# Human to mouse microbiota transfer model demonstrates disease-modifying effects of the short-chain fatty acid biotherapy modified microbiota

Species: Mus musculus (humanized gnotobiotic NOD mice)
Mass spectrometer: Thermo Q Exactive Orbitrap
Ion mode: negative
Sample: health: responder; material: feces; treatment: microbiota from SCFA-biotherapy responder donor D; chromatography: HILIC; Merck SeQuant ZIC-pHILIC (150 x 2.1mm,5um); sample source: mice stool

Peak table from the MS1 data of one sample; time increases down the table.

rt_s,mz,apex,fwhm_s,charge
347,100.9855,2.2e6,57,-
347,264.0875,1.9e6,65,-
347,301.0564,6.0e5,28,-
347,118.9040,6.0e5,11,-
347,267.1233,4.4e5,54,-
347,266.0669,3.6e5,21,-
347,164.0353,3.2e5,39,-
347,187.0975,3.2e5,32,-
347,239.0926,3.0e5,10,-
348,273.0766,9.8e5,31,-
348,116.9070,5.7e5,25,-
348,387.1080,5.2e5,33,-
348,331.1512,3.7e5,5,-
348,361.1400,3.2e5,27,-
348,137.0242,3.1e5,18,-
348,449.1081,2.5e5,15,-
349,295.6091,1.8e6,14,-
349,196.0937,7.7e5,14,-
349,285.0610,6.6e5,33,-
349,135.0450,5.6e5,42,-
349,306.0982,4.8e5,15,-
349,114.0559,4.6e5,47,-
349,221.0829,3.7e5,26,-
349,236.0925,3.2e5,17,-
349,215.1032,3.2e5,6,-
349,258.0980,3.1e5,37,-
349,318.0974,3.1e5,5,-
349,120.9011,2.9e5,5,-
349,143.0712,2.9e5,27,-
350,530.2790,2.0e6,18,1
350,390.1662,5.3e5,15,-
350,357.2136,4.2e5,18,-
350,222.0772,3.7e5,56,-
350,357.1908,3.6e5,17,-
350,164.0715,2.6e5,15,-
351,379.2122,1.4e6,18,1
351,637.3088,1.1e6,16,1
351,294.0980,1.1e6,33,-
351,225.1133,9.8e5,15,-
351,224.0928,9.1e5,25,-
351,300.1931,8.1e5,7,-
351,377.1965,7.0e5,14,-
351,157.0869,5.9e5,21,-
351,307.0830,5.5e5,24,-
351,243.0509,5.2e5,25,-
351,292.0829,4.6e5,35,-
351,201.0768,3.6e5,65,-
351,258.6566,3.6e5,18,-
351,515.2948,3.5e5,5,-
351,393.2636,3.4e5,16,-
351,216.0334,3.3e5,25,-
351,193.0173,3.2e5,11,-
351,239.1032,2.8e5,11,-
351,315.0711,2.5e5,5,-
352,256.0649,1.7e6,12,-
352,345.2284,1.5e6,14,-
352,349.1397,1.2e6,14,-
352,256.1185,9.6e5,79,-
352,381.1919,7.7e5,15,-
352,201.1134,5.8e5,13,-
352,250.6590,5.3e5,16,-
352,326.1369,5.2e5,6,-
352,327.1360,4.6e5,10,-
352,183.0491,4.1e5,34,-
352,112.9977,3.9e5,25,-
352,195.0663,3.6e5,51,-
352,320.1138,3.5e5,27,-
352,284.0774,3.5e5,24,-
352,283.0624,3.2e5,34,-
352,401.2176,3.1e5,36,-
352,199.0977,3.1e5,15,-
352,229.1083,3.0e5,19,-
352,195.0859,2.8e5,5,-
352,315.1817,2.8e5,11,-
352,274.1295,2.8e5,20,-
352,541.2591,2.6e5,8,-
353,257.1384,2.5e6,10,-
353,295.1296,2.0e6,15,1
353,236.0563,1.6e6,24,-
353,237.0404,1.6e6,22,-
353,295.0820,1.5e6,20,-
353,254.1029,9.7e5,21,-
353,296.1118,8.7e5,15,-
353,353.1720,7.6e5,17,-
353,393.1662,7.4e5,21,-
353,421.2592,7.2e5,17,-
353,208.0616,6.7e5,21,-
353,316.1874,6.7e5,11,-
353,203.0561,6.1e5,74,-
353,261.1352,5.7e5,8,-
353,297.0973,5.6e5,19,-
353,319.0753,5.4e5,17,-
353,172.1105,5.4e5,16,-
353,389.1635,5.4e5,15,-
353,367.1508,5.2e5,14,-
353,214.0719,5.0e5,98,-
353,212.0927,4.2e5,26,-
353,263.1284,4.1e5,38,-
353,351.2172,4.1e5,23,-
353,127.0764,4.0e5,17,-
353,263.0704,3.9e5,20,-
353,297.1459,3.8e5,18,-
353,207.0667,3.6e5,37,-
353,387.1540,3.6e5,11,-
353,380.1345,3.6e5,7,-
353,409.2593,3.5e5,15,-
353,243.1598,3.4e5,28,-
353,233.0930,3.3e5,25,-
353,203.0835,3.3e5,14,-
353,186.1135,3.3e5,16,-
353,202.1083,3.2e5,19,-
353,182.0822,3.1e5,24,-
353,345.1345,2.8e5,13,-
353,379.2487,2.8e5,17,-
353,197.0820,2.7e5,29,-
353,592.2251,2.6e5,9,-
353,271.1185,2.5e5,15,-
353,285.1113,2.5e5,12,-
353,243.6166,1.8e6,18,-
353,359.2073,1.5e6,17,1
353,253.0707,1.5e6,87,-
353,229.0716,1.4e6,67,-
353,361.2230,1.2e6,21,1
353,257.0666,1.0e6,32,-
353,189.0767,6.2e5,55,-
353,231.0509,6.1e5,31,-
353,112.9774,5.7e5,17,-
353,259.0827,5.6e5,35,-
353,228.0876,5.3e5,38,-
353,240.0598,5.1e5,20,-
353,269.0154,5.1e5,31,-
353,280.0824,4.9e5,48,-
353,323.1612,4.4e5,15,-
353,262.0724,4.1e5,31,-
353,324.1085,4.1e5,31,-
353,350.1719,3.9e5,16,-
353,241.1193,3.8e5,15,-
353,184.0978,3.8e5,15,-
353,215.0925,3.4e5,28,-
353,248.0577,3.3e5,22,-
353,276.0875,3.1e5,30,-
353,182.0282,2.9e5,15,-
353,450.2240,2.9e5,10,-
353,141.0556,2.8e5,28,-
353,305.0881,2.7e5,6,-
354,381.2277,2.6e6,20,1
354,378.1188,8.1e5,23,-
354,181.0506,5.1e5,33,-
354,389.1920,4.6e5,15,-
354,304.6145,3.8e5,19,-
354,288.1900,3.4e5,27,-
354,227.1390,3.4e5,21,-
354,153.0557,3.1e5,29,-
354,167.0713,2.7e5,17,-
355,215.0484,1.7e6,66,-
355,293.1506,1.3e6,19,-
355,290.1033,5.2e5,30,-
355,421.1604,3.6e5,18,-
355,266.1033,3.5e5,24,-
355,609.1446,3.1e5,30,-
355,211.0811,3.1e5,16,-
355,399.1662,2.6e5,5,-
355,226.1083,2.5e5,17,-
356,395.0976,8.5e5,35,1
356,112.9936,4.4e5,5,-
356,212.0564,3.6e5,29,-
356,280.1184,3.1e5,30,-
356,377.2176,2.9e5,22,-
356,912.0084,2.7e5,37,-
357,380.0995,2.8e5,20,-
357,362.1237,2.7e5,6,-
358,284.1259,1.4e6,102,-
358,194.0492,9.7e5,32,-
358,215.1400,5.9e5,15,-
358,350.1244,4.3e5,34,-
358,139.0400,3.8e5,75,-
358,393.0823,3.6e5,31,-
358,299.0741,3.3e5,54,-
358,298.0927,3.0e5,24,-
358,191.0562,2.7e5,15,-
359,165.0555,1.8e6,31,-
359,103.0399,1.1e6,62,-
359,287.0774,9.8e5,71,-
359,223.0612,7.8e5,65,-
359,365.1349,4.7e5,15,-
359,235.1086,3.3e5,23,-
359,358.1971,2.7e5,10,-
360,201.1243,1.7e6,97,-
360,187.0611,1.1e6,35,-
360,199.0612,8.9e5,42,-
360,198.0769,8.8e5,29,-
360,243.1240,7.9e5,27,-
360,221.0454,7.9e5,24,-
360,313.0922,3.7e5,67,-
360,311.1042,3.4e5,12,-
360,303.0723,3.1e5,22,-
360,304.1336,3.0e5,14,-
360,223.1087,3.0e5,53,-
360,312.1074,2.8e5,22,-
360,287.0925,2.7e5,7,-
